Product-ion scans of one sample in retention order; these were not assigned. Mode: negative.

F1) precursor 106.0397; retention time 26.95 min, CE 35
64.0179 9
65.0131 11
78.9526 2
87.9711 2
106.0396 100

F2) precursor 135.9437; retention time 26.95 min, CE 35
64.9146 2
109.9406 100
125.0796 3
135.9438 66

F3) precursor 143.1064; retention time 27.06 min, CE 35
78.9989 3
99.0437 15
99.0798 3
100.9245 5
115.0381 3
132.8858 2
143.1064 100

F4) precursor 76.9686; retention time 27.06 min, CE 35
59.9657 1
76.9687 100

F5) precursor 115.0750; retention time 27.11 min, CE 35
59.0125 4
71.0126 22
71.0488 24
84.9915 4
115.0750 100

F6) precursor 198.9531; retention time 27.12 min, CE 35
111.0800 12
124.1155 9
128.9956 20
155.0702 11
180.9423 24
198.9533 100

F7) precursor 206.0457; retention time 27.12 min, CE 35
79.9559 6
166.0531 100
188.1250 2

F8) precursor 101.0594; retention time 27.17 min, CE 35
56.9943 3
60.9917 1
73.8949 1
101.0594 100

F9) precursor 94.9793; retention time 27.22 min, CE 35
76.9687 100
94.9793 91

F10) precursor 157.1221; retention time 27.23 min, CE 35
51.0813 1
67.0292 1
87.0075 2
113.0596 11
113.0959 2
130.0396 2
134.9715 3
157.1221 100

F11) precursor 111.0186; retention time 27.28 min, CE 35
71.6571 13
88.5277 16
97.6034 15
106.4675 17
111.0186 100

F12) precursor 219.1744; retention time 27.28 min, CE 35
65.0240 1
78.0164 1
219.1746 100

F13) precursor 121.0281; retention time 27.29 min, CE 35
79.9559 43
82.0343 4
93.0331 23
94.9915 8
121.0282 100

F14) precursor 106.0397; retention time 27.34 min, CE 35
61.9320 3
64.0179 8
65.0131 12
99.9566 3
106.0396 100

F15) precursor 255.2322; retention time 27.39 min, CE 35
166.0530 2
255.2324 100

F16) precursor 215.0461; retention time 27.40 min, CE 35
50.1089 3
52.2763 3
54.1459 3
61.8144 3
79.9559 8
87.6628 3
88.5192 3
98.8362 3
105.3055 3
109.6226 3
112.3780 3
129.0966 3
166.0532 100

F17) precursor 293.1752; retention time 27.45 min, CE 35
71.0126 5
83.9666 3
115.9177 4
119.9269 4
177.0515 4
192.1145 8
193.1586 13
207.1362 8
220.1464 47
221.1539 100
235.1323 7
236.1046 81

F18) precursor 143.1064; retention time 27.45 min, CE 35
67.0801 2
69.0512 2
78.0608 2
99.0439 16
125.0591 3
143.1064 100

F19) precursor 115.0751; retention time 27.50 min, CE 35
59.0126 5
71.0125 30
71.0488 22
72.9344 4
94.1191 4
97.9685 4
111.1448 4
115.0750 100

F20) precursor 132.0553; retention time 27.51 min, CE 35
60.5033 7
91.5532 7
115.9192 100
117.2005 8
118.5448 9

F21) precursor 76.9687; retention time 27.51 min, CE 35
59.9658 1
76.9687 100

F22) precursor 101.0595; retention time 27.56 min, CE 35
56.9944 2
57.8143 1
101.0595 100

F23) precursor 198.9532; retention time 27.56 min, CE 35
62.0724 9
92.0868 7
93.0695 8
111.0799 14
128.9955 21
138.9720 9
148.1535 8
180.9422 34
198.9533 100

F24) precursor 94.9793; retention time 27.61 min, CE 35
76.9686 100
94.9792 91

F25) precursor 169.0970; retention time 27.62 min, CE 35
67.9066 1
71.0125 6
82.0283 3
125.0955 5
140.0705 2
169.0971 100

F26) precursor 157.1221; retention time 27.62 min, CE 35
113.0593 14
113.0961 2
143.1390 2
157.1222 100

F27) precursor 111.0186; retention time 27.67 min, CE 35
62.9337 16
67.0174 17
83.0124 16
106.9221 19
111.0186 100

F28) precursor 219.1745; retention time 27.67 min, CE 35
138.0223 1
166.9056 1
219.1745 100

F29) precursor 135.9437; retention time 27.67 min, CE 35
109.9407 100
135.9438 59

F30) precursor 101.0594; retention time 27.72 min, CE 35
53.0678 74
56.8346 86
72.0881 97
72.3168 100

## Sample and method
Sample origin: Mus musculus
MS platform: Thermo Q Exactive Orbitrap
Sample: material: placenta; genotype: wild type; method: HILIC, polarity switching, 13C-glucose tracing; chromatography: HILIC; SeQuant ZIC-HILIC (150 x 2.1mm,5um)
Project: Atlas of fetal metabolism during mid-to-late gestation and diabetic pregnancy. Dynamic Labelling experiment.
